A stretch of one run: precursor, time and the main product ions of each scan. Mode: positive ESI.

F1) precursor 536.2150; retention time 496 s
262.1216 16
296.0961 19
312.0940 10
327.1083 10
328.1179 6
343.1064 100
344.1118 15
443.1100 5
443.1321 6
474.1454 9

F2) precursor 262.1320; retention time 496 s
105.0730 27
191.0785 30
204.0801 26
204.0908 84
205.0980 100
206.0947 22
218.0943 24
218.1098 25
246.1334 42
247.0638 23

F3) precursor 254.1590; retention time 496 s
135.1168 16
171.1063 23
171.1177 16
196.1121 37
198.0942 21
210.1297 34
211.1362 100
212.1468 22
224.1414 35
225.1524 26

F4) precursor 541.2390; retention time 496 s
223.1219 25
245.1122 9
257.1073 35
348.1484 13
350.1658 9
464.1946 6
479.2262 100
480.2200 15
480.2371 16
541.2365 8

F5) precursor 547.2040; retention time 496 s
146.0210 15
354.1548 55
355.1540 19
355.1679 17
368.1614 100
368.1785 52
369.1670 25
369.1833 14
483.1615 17
488.2126 15

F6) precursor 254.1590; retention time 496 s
109.1016 11
135.1169 12
196.1118 35
198.1317 17
210.1273 34
211.1353 100
212.1364 18
224.1525 13
225.1536 47
239.1702 15

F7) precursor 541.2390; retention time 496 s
223.1171 8
223.1302 18
224.1300 15
235.1212 16
257.1086 33
350.1607 12
450.6865 9
464.2065 8
479.2213 100
480.2257 19

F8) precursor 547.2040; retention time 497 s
160.0756 18
354.1484 54
355.1657 77
356.1715 17
368.1628 100
368.1770 78
369.1695 45
394.1694 17
427.7487 16
529.2169 47

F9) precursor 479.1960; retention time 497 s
105.0802 100
131.0668 76
184.0722 87
219.1078 87
281.1783 89
376.0974 79
390.1659 100
400.1776 82
404.2000 72
413.7660 91

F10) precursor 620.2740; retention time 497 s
69.0337 34
155.0701 100
155.0802 34
160.0776 38
187.1226 16
241.1043 27
278.0962 21
429.1750 21
460.1866 27
561.2881 12

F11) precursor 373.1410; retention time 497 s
117.0570 15
133.0484 82
133.0563 100
135.0812 13
145.0514 27
213.0965 81
241.1147 15
256.1149 11
340.1324 23
341.1415 15

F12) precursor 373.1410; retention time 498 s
133.0538 100
134.0551 6
135.0775 5
145.0558 15
213.0941 27
241.1210 15
241.1312 9
333.2064 5
340.1396 5
341.1464 6

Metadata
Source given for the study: cover crops
Preparation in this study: Root exudates analyzed by UPLC coupled to Xevo G2-XS Q-TOF mass spectrometer in fast DDA mode.
Material: root exudate
Data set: CoverCrop RootExudates LCMS/MS DDA
Accession: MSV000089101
